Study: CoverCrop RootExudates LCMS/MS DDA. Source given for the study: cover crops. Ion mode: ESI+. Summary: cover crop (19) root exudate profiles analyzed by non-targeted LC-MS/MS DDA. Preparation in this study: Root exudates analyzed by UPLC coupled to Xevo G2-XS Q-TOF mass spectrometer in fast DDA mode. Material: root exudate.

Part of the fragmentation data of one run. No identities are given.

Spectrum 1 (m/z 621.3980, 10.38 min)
mz = np.array([208.188, 282.095, 463.307, 529.710, 540.370, 564.859, 586.404, 593.242, 598.766, 602.826])
intensity = np.array([6365, 7500, 6819, 7727, 7500, 6819, 10000, 6592, 7273, 6819])

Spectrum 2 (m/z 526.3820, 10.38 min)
mz = np.array([89.059, 96.057, 133.083, 134.094, 177.116, 327.203, 431.951, 495.263, 509.398, 510.375])
intensity = np.array([3440, 3308, 10000, 2949, 1967, 4022, 5050, 2100, 2591, 2726])

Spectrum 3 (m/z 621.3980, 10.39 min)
mz = np.array([173.053, 403.186, 437.180, 437.285, 521.345, 540.252, 549.835, 581.276, 611.380, 618.622])
intensity = np.array([6365, 7958, 8413, 9317, 5683, 10000, 6593, 8640, 6593, 7048])

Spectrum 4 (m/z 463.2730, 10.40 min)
mz = np.array([123.082, 131.083, 171.075, 337.152, 358.251, 386.993, 417.311, 430.796, 444.416, 445.213])
intensity = np.array([5108, 5108, 9575, 5321, 4896, 5321, 7233, 5533, 5746, 10000])

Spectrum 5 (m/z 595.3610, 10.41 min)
mz = np.array([137.062, 258.167, 394.794, 395.177, 415.276, 442.290, 457.149, 496.330, 550.340, 555.001])
intensity = np.array([4886, 4536, 3607, 3023, 3256, 3721, 3373, 10000, 3373, 3140])

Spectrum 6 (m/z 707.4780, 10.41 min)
mz = np.array([349.149, 375.186, 415.785, 525.373, 585.317, 614.141, 623.365, 658.465, 667.408, 690.315])
intensity = np.array([4327, 10000, 4177, 4327, 6414, 6713, 4177, 4625, 4478, 4177])

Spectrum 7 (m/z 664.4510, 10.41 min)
mz = np.array([295.034, 310.867, 400.311, 426.295, 517.448, 581.974, 595.826, 625.174, 629.320, 635.837])
intensity = np.array([4729, 4729, 4729, 6363, 6184, 6000, 10000, 6547, 5274, 6547])

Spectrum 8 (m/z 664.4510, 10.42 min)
mz = np.array([307.184, 334.218, 433.311, 548.279, 582.356, 584.678, 630.331, 631.351, 646.285, 647.845])
intensity = np.array([5712, 10000, 5858, 4142, 5570, 6141, 5858, 4284, 8143, 4713])

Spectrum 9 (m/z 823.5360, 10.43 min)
mz = np.array([177.113, 471.689, 516.247, 519.193, 537.120, 573.869, 790.008, 807.503, 816.769, 823.538])
intensity = np.array([107, 192, 100, 122, 148, 111, 144, 207, 144, 10000])

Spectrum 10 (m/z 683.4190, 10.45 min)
mz = np.array([177.117, 269.081, 308.206, 409.146, 438.103, 598.305, 614.398, 620.464, 649.393, 683.410])
intensity = np.array([603, 683, 583, 643, 985, 764, 623, 744, 704, 10000])

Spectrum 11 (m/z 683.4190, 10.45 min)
mz = np.array([115.077, 177.110, 210.089, 478.240, 488.266, 551.366, 597.049, 610.285, 656.391, 674.958])
intensity = np.array([4526, 3391, 3565, 3827, 4781, 2869, 3043, 2783, 2957, 10000])

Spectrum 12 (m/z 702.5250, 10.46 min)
mz = np.array([117.090, 133.087, 177.122, 221.142, 265.168, 424.216, 425.215, 426.219, 685.514, 702.522])
intensity = np.array([705, 1521, 881, 1799, 843, 667, 10000, 1057, 1812, 1775])

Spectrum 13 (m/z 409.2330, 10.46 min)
mz = np.array([191.092, 219.092, 237.168, 255.113, 327.210, 349.213, 349.235, 368.188, 369.167, 409.238])
intensity = np.array([10000, 4624, 6523, 4541, 3716, 3467, 5615, 3645, 4707, 8750])

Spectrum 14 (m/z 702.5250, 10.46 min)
mz = np.array([89.064, 133.084, 133.092, 175.103, 177.112, 265.177, 425.214, 426.220, 685.511, 686.530])
intensity = np.array([2406, 2147, 1842, 726, 3325, 599, 10000, 743, 1581, 853])

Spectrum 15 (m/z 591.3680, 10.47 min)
mz = np.array([133.083, 141.823, 291.235, 367.206, 377.344, 422.077, 425.222, 426.734, 429.304, 591.377])
intensity = np.array([218, 200, 255, 249, 224, 249, 290, 237, 237, 10000])

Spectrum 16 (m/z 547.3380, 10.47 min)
mz = np.array([89.056, 247.133, 276.237, 314.115, 372.241, 407.218, 450.303, 486.177, 501.360, 508.195])
intensity = np.array([3907, 4063, 4377, 4220, 4843, 6250, 10000, 7187, 4687, 3907])

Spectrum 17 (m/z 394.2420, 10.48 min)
mz = np.array([57.070, 135.940, 143.095, 195.129, 196.135, 237.092, 238.170, 239.178, 312.197, 312.211])
intensity = np.array([2024, 3037, 2237, 2130, 4260, 3249, 2344, 4423, 10000, 6326])

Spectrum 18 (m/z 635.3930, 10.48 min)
mz = np.array([230.122, 299.164, 314.685, 322.176, 354.234, 403.215, 426.214, 589.396, 626.319, 627.771])
intensity = np.array([7334, 6132, 5064, 10000, 6266, 9329, 4799, 9597, 5064, 5464])

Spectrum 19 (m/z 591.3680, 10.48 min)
mz = np.array([133.087, 177.113, 204.183, 417.257, 460.158, 531.254, 540.349, 551.293, 568.682, 583.888])
intensity = np.array([10000, 4918, 5596, 7798, 4918, 6442, 4748, 4748, 6952, 4748])

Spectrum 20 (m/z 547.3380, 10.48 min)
mz = np.array([89.062, 133.090, 137.138, 356.947, 390.350, 393.232, 409.785, 474.311, 498.313, 506.245])
intensity = np.array([6338, 8450, 4788, 5212, 10000, 5632, 6338, 5493, 4788, 6056])

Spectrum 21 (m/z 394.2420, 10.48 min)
mz = np.array([86.067, 113.134, 195.124, 220.092, 235.032, 312.192, 312.211, 312.836, 313.203, 317.189])
intensity = np.array([3511, 2846, 3795, 3417, 3038, 10000, 6364, 4462, 4176, 4271])

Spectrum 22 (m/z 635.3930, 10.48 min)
mz = np.array([128.147, 220.181, 387.337, 423.240, 470.819, 564.349, 564.396, 577.255, 598.481, 635.386])
intensity = np.array([719, 679, 777, 679, 622, 719, 835, 641, 582, 10000])

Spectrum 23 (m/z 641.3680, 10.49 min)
mz = np.array([85.109, 89.052, 103.048, 131.063, 133.084, 177.110, 210.130, 221.145, 228.251, 439.367])
intensity = np.array([5868, 4802, 5674, 4934, 4802, 5066, 10000, 8137, 5066, 8802])

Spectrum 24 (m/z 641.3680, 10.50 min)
mz = np.array([89.063, 131.070, 133.081, 133.089, 177.107, 232.129, 586.350, 622.397, 624.419, 627.371])
intensity = np.array([10000, 4178, 5910, 8666, 5097, 4383, 4079, 8157, 6525, 3771])

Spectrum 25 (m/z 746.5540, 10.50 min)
mz = np.array([99.121, 133.084, 133.089, 177.111, 221.146, 271.170, 353.222, 729.540, 730.554, 746.551])
intensity = np.array([3674, 2800, 8242, 4346, 4121, 2568, 3516, 4976, 6279, 10000])

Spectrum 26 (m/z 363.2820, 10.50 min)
mz = np.array([71.088, 71.092, 85.100, 85.106, 89.062, 98.983, 111.114, 117.100, 133.084, 133.093])
intensity = np.array([1616, 714, 1392, 613, 10000, 1044, 630, 961, 601, 957])

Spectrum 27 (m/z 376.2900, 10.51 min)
mz = np.array([89.060, 89.067, 133.077, 133.086, 193.096, 200.982, 241.110, 267.213, 289.271, 376.290])
intensity = np.array([8677, 10000, 6981, 6981, 10000, 9248, 6795, 10000, 7360, 6795])

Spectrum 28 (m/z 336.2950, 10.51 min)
mz = np.array([79.056, 93.072, 95.085, 97.102, 107.085, 109.100, 119.091, 121.102, 135.116, 147.111])
intensity = np.array([2419, 3364, 10000, 3271, 3914, 5049, 2440, 2423, 3120, 3894])

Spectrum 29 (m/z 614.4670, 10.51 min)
mz = np.array([89.058, 89.064, 133.087, 177.115, 221.140, 271.262, 327.206, 415.256, 597.457, 614.476])
intensity = np.array([2214, 1479, 10000, 2062, 1406, 958, 1106, 1493, 3694, 1382])

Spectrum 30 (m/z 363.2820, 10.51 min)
mz = np.array([57.067, 71.088, 85.106, 89.061, 90.065, 97.106, 98.989, 133.088, 201.175, 253.202])
intensity = np.array([629, 2056, 1205, 10000, 598, 822, 467, 3206, 439, 402])

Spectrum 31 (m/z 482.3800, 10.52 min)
mz = np.array([71.085, 85.103, 89.061, 89.072, 99.117, 133.084, 134.094, 177.112, 256.274, 396.268])
intensity = np.array([891, 728, 7720, 1100, 712, 10000, 1149, 1198, 680, 728])

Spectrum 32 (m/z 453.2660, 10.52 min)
mz = np.array([159.000, 176.111, 371.159, 371.181, 372.352, 385.175, 395.278, 413.196, 413.262, 417.268])
intensity = np.array([3730, 3137, 10000, 6612, 3814, 3221, 3137, 2907, 3730, 2796])

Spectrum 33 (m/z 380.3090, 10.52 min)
mz = np.array([71.085, 85.106, 89.054, 89.061, 89.068, 133.088, 177.112, 279.198, 323.215, 326.697])
intensity = np.array([1133, 2010, 1609, 10000, 1381, 7515, 901, 901, 1364, 2450])

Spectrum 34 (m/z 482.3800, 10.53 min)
mz = np.array([71.088, 85.103, 89.060, 89.069, 113.132, 117.089, 133.086, 177.118, 281.250, 283.188])
intensity = np.array([1388, 894, 6260, 825, 1521, 615, 10000, 1334, 760, 723])

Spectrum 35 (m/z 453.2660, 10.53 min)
mz = np.array([81.072, 89.058, 102.068, 161.039, 304.290, 372.280, 385.172, 413.199, 413.303, 453.259])
intensity = np.array([4474, 3510, 3245, 4298, 3861, 3245, 3510, 5351, 4212, 10000])

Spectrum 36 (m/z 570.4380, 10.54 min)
mz = np.array([85.100, 89.061, 125.136, 133.087, 177.114, 221.142, 371.235, 372.241, 553.409, 553.436])
intensity = np.array([601, 3604, 536, 10000, 4788, 959, 1500, 587, 813, 790])

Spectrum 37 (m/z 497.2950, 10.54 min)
mz = np.array([215.787, 218.156, 292.323, 295.110, 317.255, 327.255, 378.243, 400.287, 416.043, 419.215])
intensity = np.array([5854, 6829, 7805, 7073, 8049, 10000, 6098, 6098, 7561, 9024])

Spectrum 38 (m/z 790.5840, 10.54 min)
mz = np.array([89.062, 117.092, 133.085, 183.214, 221.146, 271.268, 397.244, 773.568, 774.575, 790.583])
intensity = np.array([1135, 752, 5327, 972, 1075, 865, 1205, 4524, 999, 10000])

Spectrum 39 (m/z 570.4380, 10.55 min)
mz = np.array([71.086, 89.059, 89.066, 133.087, 177.115, 178.120, 221.145, 371.228, 372.238, 553.439])
intensity = np.array([687, 3384, 2976, 10000, 4470, 786, 1111, 1279, 974, 1342])

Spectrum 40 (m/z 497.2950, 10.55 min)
mz = np.array([89.061, 113.093, 131.076, 133.090, 245.217, 256.277, 289.101, 376.990, 380.376, 479.278])
intensity = np.array([10000, 3680, 4368, 5173, 5748, 4714, 3793, 4598, 5173, 3909])

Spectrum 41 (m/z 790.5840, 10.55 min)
mz = np.array([133.085, 177.112, 221.138, 223.162, 459.329, 591.353, 723.486, 773.568, 774.572, 790.593])
intensity = np.array([2108, 1300, 484, 536, 671, 561, 544, 2639, 1997, 10000])

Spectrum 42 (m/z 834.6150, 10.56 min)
mz = np.array([85.106, 89.061, 133.086, 177.118, 221.141, 271.266, 309.196, 727.292, 818.591, 834.622])
intensity = np.array([535, 1137, 959, 592, 803, 925, 959, 513, 993, 10000])

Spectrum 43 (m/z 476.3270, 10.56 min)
mz = np.array([186.099, 216.937, 246.191, 281.161, 303.274, 344.113, 361.202, 371.267, 418.066, 459.289])
intensity = np.array([6060, 4394, 4243, 4394, 5151, 6363, 4546, 7880, 4697, 10000])

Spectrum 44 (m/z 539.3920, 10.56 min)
mz = np.array([57.080, 87.045, 89.059, 90.073, 131.067, 133.087, 177.113, 239.162, 413.215, 441.068])
intensity = np.array([829, 725, 10000, 760, 656, 9585, 2917, 639, 794, 691])

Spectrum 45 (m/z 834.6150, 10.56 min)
mz = np.array([133.087, 177.114, 271.276, 281.136, 662.301, 667.181, 789.434, 817.570, 817.612, 834.615])
intensity = np.array([3171, 730, 545, 661, 777, 568, 719, 1021, 870, 10000])

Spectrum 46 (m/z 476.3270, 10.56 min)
mz = np.array([254.918, 261.963, 267.106, 282.128, 417.266, 419.275, 419.319, 421.275, 435.256, 461.776])
intensity = np.array([4564, 10000, 5266, 6318, 7020, 5790, 5790, 7548, 8599, 5790])

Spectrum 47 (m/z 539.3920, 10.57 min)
mz = np.array([71.087, 89.060, 89.067, 90.064, 99.118, 111.118, 133.086, 133.097, 177.114, 327.209])
intensity = np.array([1708, 8696, 1367, 1783, 2052, 1169, 10000, 1714, 3005, 1505])

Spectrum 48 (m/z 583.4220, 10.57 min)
mz = np.array([85.106, 89.060, 117.092, 133.088, 134.089, 169.196, 177.113, 221.139, 222.159, 257.243])
intensity = np.array([568, 10000, 656, 6807, 963, 1532, 2307, 574, 884, 693])

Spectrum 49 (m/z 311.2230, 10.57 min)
mz = np.array([69.068, 85.111, 97.107, 139.047, 161.057, 233.065, 259.096, 267.173, 277.096, 284.253])
intensity = np.array([5435, 6175, 6755, 5803, 6794, 6299, 10000, 7820, 6670, 7530])

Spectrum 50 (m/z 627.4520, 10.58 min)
mz = np.array([85.107, 89.060, 99.124, 117.088, 133.085, 169.192, 177.114, 178.114, 221.135, 385.284])
intensity = np.array([1046, 6414, 1323, 1144, 10000, 1287, 5916, 1269, 1037, 966])

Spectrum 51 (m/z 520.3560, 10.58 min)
mz = np.array([167.041, 204.062, 361.218, 385.185, 395.179, 397.134, 398.141, 438.164, 439.167, 479.259])
intensity = np.array([2482, 2631, 2482, 2707, 3910, 8488, 5011, 10000, 3986, 5414])

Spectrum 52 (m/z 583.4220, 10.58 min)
mz = np.array([57.074, 71.085, 85.103, 89.061, 117.090, 133.086, 175.954, 177.109, 177.117, 258.256])
intensity = np.array([714, 1870, 1165, 9736, 1193, 10000, 742, 3228, 869, 916])

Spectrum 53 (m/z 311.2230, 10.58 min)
mz = np.array([83.089, 107.083, 139.046, 144.097, 189.044, 189.052, 205.087, 223.147, 233.074, 289.694])
intensity = np.array([2815, 2219, 2708, 2166, 10000, 2377, 2219, 2284, 8081, 3389])

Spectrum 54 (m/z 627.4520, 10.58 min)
mz = np.array([85.101, 89.060, 99.121, 131.071, 133.088, 169.202, 177.112, 177.123, 257.254, 327.219])
intensity = np.array([934, 7705, 664, 1038, 10000, 1247, 3493, 1403, 2256, 968])

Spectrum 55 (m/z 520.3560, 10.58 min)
mz = np.array([89.062, 117.097, 133.089, 227.060, 355.931, 376.236, 397.139, 438.172, 474.246, 477.304])
intensity = np.array([10000, 5156, 4533, 8442, 5156, 5783, 10000, 6250, 8283, 7348])

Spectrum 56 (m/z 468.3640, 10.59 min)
mz = np.array([71.084, 89.055, 89.061, 113.136, 133.088, 169.192, 174.081, 175.103, 177.113, 387.203])
intensity = np.array([1192, 2581, 6041, 1887, 10000, 1015, 1779, 925, 2369, 979])

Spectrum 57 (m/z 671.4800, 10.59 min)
mz = np.array([73.067, 89.055, 89.062, 117.093, 131.069, 133.086, 177.108, 177.118, 221.137, 257.248])
intensity = np.array([619, 1093, 4082, 862, 858, 10000, 1672, 1978, 1019, 930])

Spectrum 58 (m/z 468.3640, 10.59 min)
mz = np.array([89.059, 102.065, 133.081, 133.088, 133.096, 169.202, 177.116, 379.302, 403.163, 408.848])
intensity = np.array([10000, 1978, 2989, 7917, 4233, 1901, 3323, 1978, 2321, 2474])

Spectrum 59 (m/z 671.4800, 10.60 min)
mz = np.array([85.100, 89.061, 89.070, 117.099, 133.086, 169.202, 177.110, 221.138, 257.244, 257.256])
intensity = np.array([502, 5029, 697, 442, 10000, 457, 2101, 953, 546, 630])

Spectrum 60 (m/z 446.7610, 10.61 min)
mz = np.array([89.063, 102.065, 249.159, 279.147, 293.278, 317.210, 361.184, 389.223, 406.186, 406.256])
intensity = np.array([6469, 6324, 10000, 5293, 4852, 4852, 8089, 8089, 4852, 5441])

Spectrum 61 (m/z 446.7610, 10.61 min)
mz = np.array([89.059, 115.075, 211.066, 244.185, 251.123, 315.266, 336.188, 364.280, 365.210, 406.204])
intensity = np.array([6066, 6556, 5735, 8031, 10000, 7867, 6230, 8194, 6719, 9231])

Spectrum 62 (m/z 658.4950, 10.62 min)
mz = np.array([89.060, 133.088, 177.111, 178.118, 221.143, 265.163, 315.289, 354.230, 598.469, 641.484])
intensity = np.array([2888, 10000, 6675, 999, 1971, 1017, 1700, 824, 1008, 5566])

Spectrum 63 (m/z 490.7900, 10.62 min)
mz = np.array([102.061, 302.194, 366.408, 409.189, 417.215, 449.262, 449.317, 458.198, 468.291, 473.397])
intensity = np.array([4026, 5064, 5712, 10000, 5712, 4674, 6364, 4803, 7273, 4284])

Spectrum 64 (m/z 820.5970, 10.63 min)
mz = np.array([89.063, 133.085, 177.110, 221.136, 257.242, 265.172, 309.191, 748.344, 803.582, 820.599])
intensity = np.array([623, 1705, 1694, 458, 610, 595, 747, 340, 1143, 10000])

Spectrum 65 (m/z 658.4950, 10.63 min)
mz = np.array([89.058, 133.086, 161.122, 177.108, 177.116, 221.140, 265.173, 459.278, 641.487, 642.490])
intensity = np.array([3276, 10000, 1492, 1758, 1992, 1536, 1327, 1371, 2896, 1906])

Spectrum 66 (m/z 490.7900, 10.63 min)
mz = np.array([51.021, 161.073, 279.155, 328.179, 369.389, 408.172, 409.211, 426.355, 431.320, 450.223])
intensity = np.array([5000, 6922, 8651, 5385, 4807, 6922, 5000, 10000, 6344, 9229])

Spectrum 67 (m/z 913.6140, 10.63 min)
mz = np.array([261.191, 404.799, 728.847, 743.790, 828.966, 832.728, 850.985, 873.462, 909.847, 913.608])
intensity = np.array([107, 115, 140, 111, 140, 136, 173, 198, 210, 10000])

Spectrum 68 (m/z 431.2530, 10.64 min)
mz = np.array([111.120, 188.148, 259.221, 269.198, 359.294, 385.271, 390.270, 391.225, 391.240, 413.353])
intensity = np.array([5715, 6369, 5385, 7672, 5385, 5061, 5223, 8489, 10000, 4409])

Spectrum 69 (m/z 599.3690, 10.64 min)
mz = np.array([133.084, 133.096, 225.130, 352.222, 413.198, 478.181, 517.305])
intensity = np.array([10000, 5754, 6203, 6329, 7593, 8187, 5065])

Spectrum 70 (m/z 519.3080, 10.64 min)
mz = np.array([115.043, 174.005, 223.102, 284.220, 291.205, 301.082, 397.133, 438.158, 463.185, 501.275])
intensity = np.array([3402, 3907, 2898, 2709, 2584, 3402, 10000, 2829, 2331, 2331])

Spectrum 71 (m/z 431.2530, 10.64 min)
mz = np.array([98.985, 138.030, 205.127, 217.164, 236.143, 289.191, 340.127, 390.233, 391.329, 413.166])
intensity = np.array([9348, 4485, 4859, 5607, 4485, 4485, 4485, 7103, 10000, 4300])

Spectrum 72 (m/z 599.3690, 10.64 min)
mz = np.array([89.067, 117.096, 177.119, 464.038, 478.184, 482.343, 532.345, 558.104])
intensity = np.array([5668, 4638, 10000, 5154, 5154, 5154, 5668, 7784])

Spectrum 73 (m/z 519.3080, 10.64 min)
mz = np.array([117.093, 195.125, 297.128, 352.289, 357.913, 397.134, 438.158, 450.272, 479.310, 497.313])
intensity = np.array([3528, 5587, 3528, 3333, 4118, 10000, 9705, 3136, 3664, 3823])

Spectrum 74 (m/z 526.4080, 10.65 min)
mz = np.array([89.060, 127.149, 133.083, 133.090, 133.099, 177.109, 227.202, 239.155, 327.209, 494.822])
intensity = np.array([10000, 1654, 8003, 9097, 1913, 4082, 1682, 2832, 6924, 2356])

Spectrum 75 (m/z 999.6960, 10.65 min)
mz = np.array([161.123, 519.323, 644.693, 703.565, 834.440, 908.869, 932.818, 948.499, 997.219, 999.683])
intensity = np.array([67, 93, 173, 81, 96, 244, 89, 86, 70, 10000])

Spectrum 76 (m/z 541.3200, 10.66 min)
mz = np.array([80.953, 117.093, 117.969, 134.091, 327.095, 378.230, 441.801, 460.201, 490.294, 523.851])
intensity = np.array([3011, 3450, 2436, 3139, 3011, 5382, 3781, 10000, 2562, 3139])

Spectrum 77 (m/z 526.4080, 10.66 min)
mz = np.array([89.059, 89.067, 113.134, 125.131, 133.082, 133.090, 177.114, 221.142, 327.203, 510.416])
intensity = np.array([2991, 1278, 1324, 1143, 5366, 10000, 2185, 1192, 2600, 1176])

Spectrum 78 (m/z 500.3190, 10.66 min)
mz = np.array([95.087, 117.096, 277.194, 321.162, 379.170, 385.184, 418.342, 448.799, 460.301, 482.328])
intensity = np.array([2500, 2500, 4583, 2583, 10000, 3083, 3667, 2749, 3750, 3250])

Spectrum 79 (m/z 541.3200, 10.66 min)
mz = np.array([59.048, 89.060, 117.089, 334.249, 378.228, 378.246, 413.203, 441.820, 460.207, 500.367])
intensity = np.array([2261, 1952, 2722, 2209, 7477, 4286, 1850, 4059, 10000, 3237])

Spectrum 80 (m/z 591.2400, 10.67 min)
mz = np.array([215.069, 216.187, 320.203, 326.343, 358.063, 446.217, 464.917, 471.323, 505.154, 511.466])
intensity = np.array([2269, 2101, 3782, 10000, 2354, 3698, 2689, 4539, 2857, 3445])

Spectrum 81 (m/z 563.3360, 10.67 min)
mz = np.array([215.060, 236.990, 441.799, 481.183, 481.197, 523.339, 534.837, 544.008, 546.870, 549.323])
intensity = np.array([3414, 3536, 4511, 3129, 8522, 10000, 5244, 5853, 4511, 8050])

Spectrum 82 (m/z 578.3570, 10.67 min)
mz = np.array([87.042, 136.925, 147.118, 194.024, 224.243, 231.210, 340.154, 479.367, 535.194, 556.327])
intensity = np.array([4708, 6323, 6177, 10000, 6031, 3677, 6618, 3823, 3972, 5295])

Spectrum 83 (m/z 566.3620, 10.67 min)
mz = np.array([175.131, 259.109, 259.166, 261.138, 332.925, 351.148, 386.197, 495.307, 513.299, 533.347])
intensity = np.array([4235, 4352, 10000, 4471, 6704, 5058, 4352, 7000, 5883, 6471])

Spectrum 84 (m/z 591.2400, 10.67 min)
mz = np.array([305.011, 311.261, 327.120, 363.150, 418.741, 422.855, 510.290, 519.184, 547.846, 551.546])
intensity = np.array([6480, 5352, 5210, 5352, 4930, 5776, 6056, 10000, 6335, 5631])

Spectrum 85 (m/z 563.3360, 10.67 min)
mz = np.array([191.078, 214.101, 233.173, 237.084, 250.949, 440.216, 441.790, 493.203, 523.324, 541.335])
intensity = np.array([6581, 4684, 5190, 6455, 4810, 4558, 4810, 7723, 4684, 10000])

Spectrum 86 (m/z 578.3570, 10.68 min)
mz = np.array([227.127, 235.216, 249.089, 265.082, 353.188, 359.131, 393.212, 469.722, 508.808, 531.176])
intensity = np.array([4788, 9153, 10000, 4788, 5352, 5915, 6335, 5915, 9008, 5352])

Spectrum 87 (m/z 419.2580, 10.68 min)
mz = np.array([109.060, 109.066, 111.121, 113.098, 141.092, 159.048, 187.043, 187.058, 387.252, 388.252])
intensity = np.array([1946, 4106, 1957, 1846, 10000, 2913, 7246, 1748, 4089, 2076])

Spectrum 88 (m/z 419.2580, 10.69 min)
mz = np.array([81.071, 109.065, 141.088, 187.039, 187.049, 187.098, 201.170, 387.247, 387.262, 388.261])
intensity = np.array([2373, 7871, 10000, 4346, 4104, 2566, 2228, 2426, 5913, 2639])

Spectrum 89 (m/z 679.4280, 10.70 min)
mz = np.array([387.252, 429.703, 456.792, 474.994, 545.282, 556.244, 636.402, 645.297, 663.871, 679.435])
intensity = np.array([991, 417, 391, 404, 743, 430, 404, 444, 457, 10000])

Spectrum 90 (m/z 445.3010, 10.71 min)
mz = np.array([59.053, 110.106, 117.089, 117.096, 157.126, 248.167, 262.112, 298.169, 363.189, 445.299])
intensity = np.array([4332, 5644, 5383, 3675, 3414, 4596, 3545, 3414, 3675, 10000])

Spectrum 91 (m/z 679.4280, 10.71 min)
mz = np.array([330.224, 340.097, 371.261, 528.230, 532.481, 532.529, 589.404, 623.964, 641.415, 650.369])
intensity = np.array([5604, 5908, 9392, 5150, 6057, 5454, 5000, 5754, 4392, 10000])

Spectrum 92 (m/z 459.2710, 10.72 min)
mz = np.array([198.967, 218.055, 233.147, 255.214, 257.119, 315.270, 334.285, 415.165, 419.257, 450.803])
intensity = np.array([5265, 4913, 4561, 4739, 6842, 10000, 5790, 5965, 5087, 6316])

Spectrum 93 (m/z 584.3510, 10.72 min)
mz = np.array([73.064, 89.061, 175.137, 221.093, 235.120, 259.144, 397.257, 504.300, 533.849, 584.346])
intensity = np.array([2212, 2778, 2006, 4732, 5502, 1543, 1698, 1698, 2263, 10000])

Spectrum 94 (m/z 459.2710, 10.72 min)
mz = np.array([134.064, 190.166, 209.180, 249.191, 259.151, 320.226, 377.177, 438.290, 442.439, 443.352])
intensity = np.array([3571, 4002, 3430, 4430, 7860, 10000, 3571, 5575, 4286, 4002])

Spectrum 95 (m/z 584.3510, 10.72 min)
mz = np.array([153.110, 155.115, 277.151, 301.149, 483.271, 507.218, 528.266, 537.310, 538.829, 549.299])
intensity = np.array([6922, 7178, 5771, 5512, 3847, 5644, 6922, 10000, 9356, 9488])

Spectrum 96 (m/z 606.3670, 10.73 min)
mz = np.array([177.096, 177.116, 292.873, 333.237, 361.925, 397.210, 417.729, 453.227, 568.397, 577.644])
intensity = np.array([5579, 5769, 9042, 7116, 9810, 5769, 10000, 5579, 6926, 8079])

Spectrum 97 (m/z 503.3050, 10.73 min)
mz = np.array([116.056, 163.071, 280.970, 339.728, 383.303, 385.180, 445.250, 456.302, 463.324, 482.317])
intensity = np.array([4518, 5376, 4838, 7636, 4518, 5806, 3549, 3441, 10000, 7526])

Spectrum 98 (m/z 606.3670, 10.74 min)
mz = np.array([215.125, 248.182, 265.145, 365.169, 371.053, 415.249, 424.355, 497.957, 523.883, 593.650])
intensity = np.array([4822, 5892, 4286, 8035, 4286, 4641, 5178, 10000, 7679, 7143])

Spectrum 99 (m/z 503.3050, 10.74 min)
mz = np.array([89.064, 236.126, 374.323, 379.170, 381.155, 385.174, 386.346, 421.378, 462.289, 463.316])
intensity = np.array([9386, 6327, 10000, 8163, 9386, 5716, 8980, 6121, 7961, 8980])

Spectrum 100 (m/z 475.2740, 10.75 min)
mz = np.array([59.047, 108.086, 140.075, 292.212, 331.827, 357.216, 371.257, 393.233, 457.312, 460.368])
intensity = np.array([4313, 3137, 3235, 4116, 4705, 3432, 10000, 3432, 4214, 3235])
